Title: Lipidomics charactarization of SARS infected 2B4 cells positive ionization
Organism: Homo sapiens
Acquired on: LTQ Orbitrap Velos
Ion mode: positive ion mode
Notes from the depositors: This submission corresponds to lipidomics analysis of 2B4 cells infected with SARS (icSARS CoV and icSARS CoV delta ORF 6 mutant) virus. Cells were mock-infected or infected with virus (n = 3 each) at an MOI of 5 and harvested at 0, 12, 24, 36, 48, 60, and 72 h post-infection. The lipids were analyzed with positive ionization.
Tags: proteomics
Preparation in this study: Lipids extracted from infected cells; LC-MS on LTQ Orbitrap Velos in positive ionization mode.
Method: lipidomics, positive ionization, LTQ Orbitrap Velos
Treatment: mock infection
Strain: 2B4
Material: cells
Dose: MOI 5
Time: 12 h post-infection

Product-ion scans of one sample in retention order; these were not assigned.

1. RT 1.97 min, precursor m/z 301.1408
(301.1427, 100),
(240.2316, 38),
(241.8114, 32),
(164.9201, 22),
(166.9570, 16),
(243.8125, 15),
(282.3150, 10),
(245.0770, 10),
(273.8907, 8),
(283.1325, 8),
(108.9037, 7),
(96.9951, 7),
(290.9458, 7),
(212.0592, 6),
(283.1613, 6),
(135.1177, 6),
(232.9819, 6),
(215.0060, 6)

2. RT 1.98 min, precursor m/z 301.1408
(283.0976, 100),
(284.1843, 31),
(240.1835, 29),
(227.1637, 21),
(255.2736, 21),
(257.1219, 13),
(259.0205, 12),
(265.2106, 11),
(269.2587, 9),
(245.1328, 9),
(241.1495, 8),
(279.1574, 7),
(273.2885, 6),
(173.1315, 5),
(264.2400, 5),
(244.1738, 5)

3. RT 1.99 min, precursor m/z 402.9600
(402.9577, 100),
(283.2627, 75),
(284.2661, 14),
(386.9291, 8),
(344.9755, 4),
(345.9770, 3)

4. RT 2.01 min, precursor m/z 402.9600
(283.2361, 100),
(385.2282, 30),
(284.2924, 24),
(384.3431, 15),
(387.9557, 13),
(386.0735, 10),
(367.3328, 8),
(394.4124, 7),
(393.6595, 5),
(386.9581, 4),
(366.4189, 4)

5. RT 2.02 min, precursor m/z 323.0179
(323.0183, 100),
(304.0237, 9),
(276.8151, 5),
(295.0232, 4),
(251.0340, 3),
(305.0280, 2),
(214.0735, 2),
(299.8322, 2),
(286.8109, 1),
(98.9842, 1),
(104.9925, 1),
(175.0026, 1),
(258.8066, 1),
(229.0617, 1)

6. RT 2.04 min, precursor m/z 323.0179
(305.2021, 100),
(304.0912, 23),
(306.0082, 22),
(210.9727, 18),
(288.0266, 14),
(277.2890, 10),
(263.2341, 9),
(287.1526, 8),
(279.1786, 7),
(295.1491, 6),
(249.2015, 6),
(187.0368, 6),
(212.9146, 6),
(181.1444, 6),
(278.2101, 5),
(245.2895, 5),
(314.1759, 5),
(216.2435, 5)

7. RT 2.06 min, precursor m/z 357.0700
(339.2628, 100),
(268.9739, 38),
(245.0762, 24),
(341.1075, 19),
(338.2145, 19),
(254.2869, 19),
(297.1919, 18),
(287.0714, 17),
(267.2812, 16),
(114.9507, 16),
(315.2434, 14),
(340.2175, 14),
(265.2501, 12),
(316.0115, 11),
(329.9468, 11),
(257.1745, 10),
(296.2990, 10),
(348.6561, 9)

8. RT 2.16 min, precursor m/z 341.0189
(323.1061, 100),
(326.0161, 13),
(305.2994, 13),
(324.9593, 13),
(322.2795, 12),
(324.1611, 12),
(267.1895, 10),
(295.2472, 9),
(285.2334, 9),
(281.3028, 8),
(299.8288, 6),
(331.8113, 5),
(171.1314, 5),
(299.1959, 5),
(296.2999, 5),
(249.2747, 4)

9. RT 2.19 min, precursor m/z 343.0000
(326.9772, 100),
(325.1733, 79),
(240.2108, 48),
(313.0051, 29),
(243.0835, 22),
(324.2466, 14),
(326.1090, 10),
(283.2164, 6),
(307.2947, 5),
(297.2676, 5),
(299.1091, 4),
(225.1538, 4)

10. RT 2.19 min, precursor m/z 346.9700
(108.0443, 100),
(329.0507, 17),
(254.0448, 7),
(109.0476, 6),
(269.9792, 4),
(239.0828, 4)

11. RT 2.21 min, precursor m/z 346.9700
(329.0711, 100),
(108.0672, 25),
(310.3074, 14),
(330.2356, 13),
(328.3566, 11),
(319.1396, 11),
(337.7050, 9),
(285.2531, 4),
(301.2662, 4)

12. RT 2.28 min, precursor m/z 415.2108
(119.0548, 100),
(295.0669, 21),
(397.1529, 10),
(277.0678, 6),
(126.9688, 6),
(133.0120, 4)

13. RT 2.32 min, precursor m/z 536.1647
(299.0614, 100),
(281.0508, 59),
(149.0447, 52),
(344.9762, 35),
(167.0551, 18),
(359.0280, 12),
(415.0356, 11),
(221.0845, 10),
(520.9167, 7),
(223.0631, 7),
(341.0171, 7),
(225.0426, 6),
(239.0951, 5),
(326.9641, 4)

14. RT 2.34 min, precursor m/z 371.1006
(285.0092, 100),
(355.0695, 41),
(91.0574, 13),
(306.7770, 7),
(268.9780, 6),
(149.0443, 5),
(371.1045, 5),
(129.0543, 4),
(347.9060, 4)

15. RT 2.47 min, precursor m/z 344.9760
(327.0727, 100),
(326.0724, 46),
(317.0916, 19),
(327.2329, 17),
(255.2315, 14),
(283.2625, 11),
(243.8120, 11),
(226.2160, 11),
(233.0899, 10),
(269.9796, 9),
(313.2177, 9),
(328.9565, 9),
(285.0085, 7),
(283.2828, 7),
(251.9610, 7),
(95.0852, 6),
(268.9719, 6),
(217.8617, 6)

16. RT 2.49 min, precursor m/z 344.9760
(327.1283, 100),
(328.9713, 11),
(326.1249, 11),
(328.1076, 6),
(300.9756, 5)

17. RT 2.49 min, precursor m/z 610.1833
(285.0094, 100),
(355.0699, 76),
(221.0842, 44),
(299.0614, 35),
(149.0449, 34),
(239.0947, 25),
(281.0513, 21),
(400.9841, 21),
(418.9951, 14),
(91.0575, 14),
(344.9757, 13),
(167.0550, 9),
(268.9780, 7),
(225.0429, 6),
(415.0334, 6),
(266.9987, 5)

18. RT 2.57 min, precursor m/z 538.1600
(301.0584, 100),
(299.0614, 98),
(149.0447, 73),
(417.0339, 61),
(283.0484, 58),
(281.0509, 51),
(521.9180, 37),
(300.0616, 36),
(346.9727, 36),
(282.0508, 28),
(522.9191, 25),
(167.0551, 24),
(361.0264, 23),
(460.9505, 20),
(151.0424, 15),
(344.9765, 13),
(223.0661, 12),
(221.0838, 11)

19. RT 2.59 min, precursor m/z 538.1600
(521.1487, 100),
(505.1216, 42),
(520.2173, 18),
(283.0023, 11),
(281.0153, 10),
(281.9860, 5)

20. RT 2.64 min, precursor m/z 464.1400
(404.9416, 100),
(241.8117, 56),
(446.0160, 26),
(262.9195, 24),
(419.2555, 22),
(230.7578, 22),
(229.9518, 22),
(438.1908, 21),
(365.9736, 21),
(441.8970, 20),
(172.9080, 20)

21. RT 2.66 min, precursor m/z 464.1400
(447.1017, 100),
(446.2123, 67),
(429.2758, 16),
(454.9269, 15),
(455.8498, 12),
(420.3634, 9),
(347.3792, 6),
(421.3228, 6),
(428.2707, 6),
(458.9348, 6),
(445.1323, 5),
(436.3373, 5),
(450.7878, 5),
(458.2931, 5),
(357.2038, 5),
(418.3199, 4),
(394.7828, 4),
(386.1107, 4)

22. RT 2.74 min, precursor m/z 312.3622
(294.2270, 100),
(295.1170, 80),
(270.9528, 49),
(183.1300, 40),
(285.1190, 24),
(277.2064, 23),
(267.3296, 23),
(251.9774, 18),
(268.1576, 15),
(276.1650, 14),
(253.2723, 13),
(304.1615, 12),
(255.1442, 12),
(256.2228, 12),
(264.9053, 11),
(218.0118, 10),
(240.2128, 10),
(207.0049, 7)

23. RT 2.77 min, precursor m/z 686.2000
(431.0829, 100),
(429.1825, 41),
(430.1521, 36),
(669.2038, 25),
(341.0691, 16),
(354.9079, 16),
(674.2349, 14),
(357.0848, 13),
(668.2919, 10),
(356.1408, 10),
(342.9526, 10),
(642.2994, 10),
(651.4389, 9),
(676.9080, 8),
(670.0018, 7),
(659.9976, 7),
(221.0022, 6),
(623.4380, 4)

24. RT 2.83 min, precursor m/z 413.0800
(395.2405, 100),
(301.0984, 99),
(396.1552, 68),
(394.3341, 26),
(371.8122, 22),
(313.3123, 21),
(255.3115, 15),
(353.2796, 14),
(273.1562, 13),
(311.2695, 11),
(351.2216, 10),
(369.1888, 10),
(367.2814, 10),
(269.2272, 10),
(352.2771, 10),
(385.2125, 8),
(197.1591, 8),
(377.2111, 8)

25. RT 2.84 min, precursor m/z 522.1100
(522.1056, 100),
(504.0947, 35),
(505.0984, 10),
(108.0444, 6),
(478.1154, 2),
(184.0733, 1)

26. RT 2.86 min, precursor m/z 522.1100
(505.1695, 100),
(504.2092, 92),
(503.1973, 28),
(184.0979, 12),
(513.2302, 10),
(477.4131, 6),
(463.0477, 5),
(459.5036, 5),
(486.3022, 5),
(478.3698, 5),
(511.9875, 4),
(507.9861, 4),
(475.2834, 4)

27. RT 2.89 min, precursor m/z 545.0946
(527.4230, 100),
(528.3759, 35),
(501.3011, 34),
(526.2938, 30),
(536.6394, 20),
(485.2497, 17),
(499.3381, 10),
(522.9797, 10),
(509.2392, 10),
(524.2017, 10),
(458.1742, 10),
(355.3159, 9),
(502.3004, 9),
(444.0430, 9),
(380.7430, 8),
(474.2117, 8),
(383.1352, 7),
(535.7357, 7)

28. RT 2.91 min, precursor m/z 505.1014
(487.2355, 100),
(488.1801, 33),
(496.5027, 30),
(107.9870, 30),
(486.2508, 26),
(283.0824, 22),
(470.3712, 21),
(281.0461, 14),
(461.2408, 14),
(417.1869, 13),
(489.1313, 12),
(369.2130, 12),
(493.7147, 12),
(495.5293, 11),
(411.9354, 10),
(498.8391, 9),
(469.5671, 9),
(492.1014, 9)

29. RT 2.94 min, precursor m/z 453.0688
(435.2518, 100),
(436.1176, 42),
(444.2130, 17),
(352.0231, 16),
(434.2059, 16),
(417.3068, 9),
(409.1107, 8),
(424.2055, 7),
(411.4453, 6),
(353.9966, 6),
(393.3148, 6),
(344.0359, 6),
(409.9738, 6),
(437.1957, 6),
(444.8338, 5),
(339.0651, 5),
(349.2696, 5),
(407.2997, 5)

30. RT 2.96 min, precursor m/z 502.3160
(485.1249, 100),
(395.0665, 66),
(121.0285, 37),
(119.0864, 26),
(409.1138, 22),
(474.1078, 22),
(475.0934, 19),
(294.3251, 16),
(386.4553, 15),
(220.7546, 13),
(150.0340, 13),
(325.9457, 12),
(351.3026, 12),
(180.9277, 12),
(133.0874, 12),
(302.0692, 12),
(399.1926, 12),
(399.1774, 12)

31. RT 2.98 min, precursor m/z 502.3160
(485.2727, 100),
(484.2477, 63),
(361.3357, 39),
(459.2886, 18),
(493.4213, 18),
(415.0839, 14),
(458.3012, 13),
(466.2079, 9),
(487.1432, 8),
(494.1128, 8),
(281.1153, 7),
(467.3899, 7),
(441.3981, 5),
(402.2715, 5),
(411.2513, 5),
(486.2644, 5),
(483.2502, 4),
(496.4562, 4)

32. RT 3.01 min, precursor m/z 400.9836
(383.2131, 100),
(283.3312, 79),
(311.2732, 74),
(385.9397, 65),
(300.1385, 38),
(384.1938, 31),
(382.2675, 30),
(299.2296, 27),
(392.0440, 25),
(392.7650, 21),
(301.1993, 18),
(312.3895, 15),
(365.2825, 15),
(341.3031, 12),
(284.1974, 12),
(201.2459, 12),
(355.3327, 9),
(227.2183, 9)

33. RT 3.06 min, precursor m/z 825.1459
(807.2756, 100),
(808.3011, 38),
(806.4606, 26),
(789.5266, 12),
(765.4352, 12),
(804.4843, 11),
(816.4113, 10),
(639.8543, 8),
(788.6817, 6),
(811.1669, 6),
(484.1026, 5),
(754.5037, 4),
(183.9706, 4)

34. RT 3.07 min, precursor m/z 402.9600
(402.9574, 100),
(283.2629, 38),
(386.9302, 11),
(385.0818, 9),
(284.2662, 7),
(344.9767, 4),
(345.9755, 3)

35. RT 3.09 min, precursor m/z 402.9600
(283.2536, 100),
(385.1809, 55),
(387.9518, 25),
(284.2961, 20),
(386.0680, 19),
(384.2433, 16),
(194.0604, 14),
(386.8963, 11),
(367.3129, 5),
(366.3893, 5),
(359.2525, 5)

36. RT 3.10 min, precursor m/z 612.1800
(200.0942, 100),
(357.0667, 84),
(355.0692, 48),
(285.0088, 29),
(356.0693, 28),
(221.0839, 26),
(287.0063, 22),
(413.0768, 17),
(149.0445, 14),
(299.0609, 12),
(281.0501, 12),
(301.0578, 12),
(239.0942, 11),
(402.9831, 11),
(286.0093, 10),
(420.9921, 10),
(283.0484, 9),
(223.0813, 8)

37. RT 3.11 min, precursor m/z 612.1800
(357.0435, 100),
(355.0316, 53),
(356.0443, 31),
(595.2657, 15),
(594.4114, 9),
(579.1243, 8),
(283.0565, 7),
(600.8452, 5),
(232.0541, 5),
(596.0334, 4),
(403.1920, 4),
(221.0531, 4)

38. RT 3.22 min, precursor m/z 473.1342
(431.0479, 100),
(413.0820, 99),
(455.3057, 38),
(232.1141, 14),
(464.2099, 9),
(464.9897, 7),
(264.1000, 7),
(456.2243, 6),
(207.1123, 6),
(429.1474, 4)

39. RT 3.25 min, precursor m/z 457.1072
(247.9842, 100),
(439.2406, 20),
(440.2400, 12),
(232.0031, 7),
(413.1493, 5),
(438.3809, 4)

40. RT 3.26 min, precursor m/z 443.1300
(232.0611, 100),
(234.0556, 69),
(233.0644, 14)

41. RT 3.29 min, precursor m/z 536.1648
(299.0615, 100),
(281.0509, 63),
(149.0448, 43),
(415.0361, 34),
(344.9762, 24),
(167.0553, 16),
(359.0280, 14),
(221.0843, 10),
(223.0634, 9),
(341.0171, 8),
(239.0947, 6)

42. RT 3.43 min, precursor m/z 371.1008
(285.0091, 100),
(355.0695, 40),
(91.0574, 16),
(162.0944, 8),
(268.9774, 8),
(266.9995, 6),
(268.2631, 6),
(133.0857, 5),
(299.0619, 5),
(149.0450, 4),
(325.3293, 4)

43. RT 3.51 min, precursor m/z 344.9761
(327.0728, 100),
(344.9759, 62),
(317.0918, 29),
(309.0616, 24),
(326.0728, 23),
(269.9763, 19),
(255.2302, 15),
(286.0110, 13),
(327.9911, 10),
(203.1084, 10),
(316.1754, 8),
(108.0452, 8),
(197.0003, 8),
(327.2587, 8),
(104.9233, 7),
(251.7819, 7),
(263.0143, 7),
(298.8651, 7)

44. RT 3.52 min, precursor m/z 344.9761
(327.1285, 100),
(326.1747, 20),
(328.9378, 18),
(328.2332, 8)

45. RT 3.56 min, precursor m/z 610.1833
(355.0696, 100),
(285.0093, 34),
(221.0842, 25),
(299.0613, 21),
(239.0949, 15),
(149.0447, 12),
(281.0508, 11),
(400.9842, 8),
(418.9951, 7),
(415.0354, 7),
(344.9762, 5),
(91.0574, 5)

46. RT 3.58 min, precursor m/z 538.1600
(301.0586, 100),
(299.0613, 92),
(149.0447, 71),
(417.0340, 64),
(283.0478, 64),
(281.0507, 54),
(300.0618, 41),
(346.9733, 35),
(282.0510, 26),
(167.0552, 25),
(361.0256, 23),
(151.0414, 19),
(521.9179, 17),
(344.9746, 15),
(460.9499, 14),
(223.0660, 12),
(522.9157, 12),
(416.0361, 12)

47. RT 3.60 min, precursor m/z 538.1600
(521.1272, 100),
(505.1041, 34),
(520.0375, 12),
(283.0053, 12),
(281.0145, 10),
(282.0179, 5)

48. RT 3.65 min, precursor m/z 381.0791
(363.2403, 100),
(201.0254, 42),
(219.0101, 33),
(364.3197, 32),
(362.2546, 17),
(244.9960, 13),
(321.2252, 13),
(372.0779, 12),
(345.3284, 10),
(346.1140, 9),
(203.1115, 9),
(299.2001, 8),
(359.4062, 7),
(337.1321, 6),
(129.0363, 6),
(172.1877, 6),
(335.2700, 6),
(185.0264, 5)

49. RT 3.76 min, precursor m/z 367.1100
(349.1732, 100),
(324.1732, 29),
(204.1479, 18),
(184.9957, 17),
(202.9974, 16),
(187.1095, 13),
(350.2624, 12),
(348.2641, 11),
(175.1257, 11),
(283.1451, 11),
(307.1934, 10),
(186.0003, 10),
(321.2502, 10),
(358.0177, 9),
(331.1622, 9),
(253.0326, 9),
(205.0936, 7),
(233.1693, 6)

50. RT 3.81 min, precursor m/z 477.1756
(268.1037, 100),
(136.0616, 100),
(210.0798, 13)

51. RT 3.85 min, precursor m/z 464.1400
(447.0805, 100),
(446.1968, 43),
(455.7230, 17),
(343.1083, 7),
(404.1913, 7),
(445.4438, 6),
(429.2748, 5),
(458.4300, 5),
(428.2310, 5)

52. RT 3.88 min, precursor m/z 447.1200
(431.0651, 100),
(429.2100, 21),
(174.8691, 14),
(430.1778, 12),
(428.1709, 6),
(417.1464, 6),
(342.9865, 5),
(437.9773, 4)

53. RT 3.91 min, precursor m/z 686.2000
(431.0652, 100),
(429.1426, 37),
(430.0991, 23),
(357.1168, 18),
(355.1494, 12),
(343.0107, 11),
(341.0374, 10),
(356.1277, 7),
(668.4662, 6),
(342.0643, 4),
(674.5827, 4)

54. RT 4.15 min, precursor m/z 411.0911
(394.0815, 100),
(327.0773, 60),
(368.2267, 46),
(366.0837, 31),
(133.0859, 13),
(133.0647, 10),
(174.0182, 10),
(321.0453, 9),
(334.1417, 9),
(383.0616, 8),
(245.0662, 8),
(167.8990, 8),
(395.0711, 7),
(348.7768, 7),
(210.2159, 7),
(142.8921, 6),
(260.8766, 6)

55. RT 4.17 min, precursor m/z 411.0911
(368.2720, 100),
(393.2701, 67),
(394.1945, 46),
(327.1237, 36),
(274.8683, 32),
(369.1462, 26),
(392.4385, 23),
(351.1854, 22),
(375.0940, 20),
(401.8797, 18),
(367.1912, 14),
(279.3193, 7),
(281.2596, 7),
(365.2596, 6),
(333.2245, 6),
(311.3532, 6),
(382.1914, 6),
(350.2987, 6)

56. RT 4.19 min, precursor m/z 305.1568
(287.1680, 100),
(174.1090, 14),
(202.0057, 13),
(245.1478, 12),
(275.1748, 12),
(247.1769, 10),
(288.1479, 8),
(122.0164, 8),
(209.1131, 8),
(146.1063, 8),
(259.2956, 7),
(277.1136, 7),
(261.1591, 6),
(151.1437, 6),
(148.1277, 6),
(138.1730, 4)

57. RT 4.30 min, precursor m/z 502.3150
(485.1262, 100),
(395.0672, 94),
(121.0285, 75),
(406.9410, 54),
(409.0981, 49),
(296.9692, 37),
(484.1005, 37),
(451.2117, 34),
(410.6674, 33),
(356.1023, 33),
(476.2795, 33),
(224.0228, 31),
(347.8250, 29)

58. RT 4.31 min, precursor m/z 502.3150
(485.2854, 100),
(484.2056, 95),
(361.2947, 36),
(459.3470, 34),
(493.9213, 31),
(495.9723, 27),
(493.1898, 23),
(415.2810, 18),
(467.2898, 16),
(466.1640, 16),
(281.1689, 13),
(341.2918, 11),
(458.3364, 11),
(397.1674, 10),
(486.1068, 9),
(481.3798, 9),
(471.9593, 8),
(367.0724, 8)

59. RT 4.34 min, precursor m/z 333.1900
(315.1778, 100),
(122.0529, 99),
(212.0820, 77),
(316.2496, 17),
(254.9742, 16),
(324.3531, 15),
(325.2768, 13),
(273.2438, 13),
(124.1040, 11),
(123.1214, 10),
(210.0693, 10),
(290.2634, 9),
(211.2246, 8),
(297.3160, 7),
(287.2267, 7),
(177.0836, 7),
(291.2403, 5),
(104.1333, 5)

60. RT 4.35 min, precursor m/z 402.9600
(402.9586, 100),
(283.2630, 40),
(386.9312, 7),
(284.2665, 6),
(344.9782, 3),
(345.9782, 3)

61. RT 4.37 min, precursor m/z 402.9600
(283.2559, 100),
(385.2457, 96),
(386.1436, 75),
(284.2671, 29),
(388.0059, 27),
(384.2982, 23),
(343.1773, 12),
(393.8157, 11),
(372.9710, 8),
(386.9888, 6),
(267.0779, 5),
(325.1303, 5),
(202.1553, 4),
(359.1425, 4),
(347.2532, 4)

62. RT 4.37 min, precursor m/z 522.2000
(184.0732, 100),
(462.9306, 49),
(503.9938, 44),
(133.0859, 29),
(463.9294, 18),
(480.9370, 17),
(481.9340, 14),
(413.2528, 13),
(261.8125, 12),
(101.8846, 12),
(457.2263, 12),
(92.9096, 11)

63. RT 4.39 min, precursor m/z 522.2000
(504.3318, 100),
(505.2711, 68),
(503.3666, 13),
(512.8337, 6),
(511.0609, 5),
(433.4793, 5),
(184.0882, 4)

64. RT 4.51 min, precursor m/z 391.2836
(279.1382, 100),
(148.9798, 87),
(113.0642, 47),
(261.0300, 38),
(373.1862, 23),
(166.9904, 22),
(382.1797, 9),
(374.2128, 9)

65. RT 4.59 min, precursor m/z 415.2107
(119.0417, 100),
(295.1112, 26),
(397.2010, 20),
(406.3830, 13),
(133.0520, 11),
(398.2386, 10),
(277.0627, 7),
(177.0707, 7),
(127.0617, 6),
(327.2163, 5),
(371.2032, 5),
(279.0970, 4)

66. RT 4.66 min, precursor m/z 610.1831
(285.0090, 100),
(355.0693, 80),
(221.0840, 45),
(299.0610, 43),
(149.0446, 36),
(281.0506, 26),
(239.0945, 26),
(400.9835, 19),
(91.0574, 17),
(344.9760, 14),
(418.9946, 13),
(167.0551, 10),
(184.0730, 8),
(268.9777, 7),
(225.0423, 6),
(415.0345, 6),
(266.9981, 5),
(442.2930, 4)

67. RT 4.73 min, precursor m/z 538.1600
(301.0584, 100),
(299.0612, 89),
(149.0446, 62),
(417.0338, 62),
(281.0506, 57),
(283.0479, 56),
(300.0621, 40),
(346.9732, 31),
(282.0514, 25),
(167.0549, 23),
(151.0414, 20),
(361.0253, 20),
(521.9165, 18),
(460.9521, 16),
(184.0733, 15),
(344.9763, 14),
(221.0835, 12),
(345.9775, 11)

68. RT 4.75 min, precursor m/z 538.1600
(521.1498, 100),
(505.0626, 45),
(520.3039, 14),
(283.0170, 11),
(281.0046, 11),
(282.0118, 4)

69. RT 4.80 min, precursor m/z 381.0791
(363.1402, 100),
(246.0630, 53),
(136.0204, 23),
(364.2131, 23),
(219.0402, 21),
(362.2071, 19),
(200.9659, 14),
(338.2615, 10),
(345.1915, 9),
(353.1565, 8),
(335.2034, 7),
(349.8859, 6),
(321.2040, 6),
(371.3783, 5),
(346.8912, 5),
(346.2210, 4),
(375.0008, 4),
(268.0496, 4)

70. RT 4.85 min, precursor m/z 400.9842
(383.2485, 100),
(392.7425, 87),
(283.2094, 39),
(384.2372, 36),
(300.2120, 34),
(386.0166, 27),
(382.3029, 23),
(311.3073, 23),
(391.9500, 16),
(371.2474, 14),
(301.2421, 12),
(355.1863, 10),
(299.2090, 10),
(365.2795, 10),
(341.2273, 9),
(284.3298, 7),
(312.3628, 7),
(373.2947, 6)

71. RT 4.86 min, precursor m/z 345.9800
(328.0510, 100),
(108.0443, 95),
(258.0295, 58),
(112.0993, 35),
(268.9781, 33),
(302.0193, 29),
(310.0406, 27),
(243.0055, 13),
(270.9574, 11),
(212.0233, 8),
(214.0398, 8),
(186.0445, 7),
(217.0263, 6),
(172.0294, 6),
(239.0809, 5),
(199.0152, 4),
(104.0704, 4)

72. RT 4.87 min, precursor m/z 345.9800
(328.0716, 100),
(301.9775, 75),
(327.2511, 18),
(329.1710, 16)

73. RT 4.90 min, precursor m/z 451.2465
(434.1948, 100),
(369.2667, 32),
(433.1962, 15),
(435.2580, 7)

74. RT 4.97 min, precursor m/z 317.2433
(299.1769, 100),
(122.0376, 55),
(104.0309, 46),
(300.1684, 19),
(180.8659, 15),
(308.3224, 10),
(196.0930, 10),
(281.2448, 9),
(263.2303, 8),
(201.1320, 7),
(289.1273, 6),
(271.2979, 5),
(275.1004, 5),
(106.0954, 5),
(212.1562, 5),
(282.2612, 4),
(257.2854, 4),
(246.1075, 4)
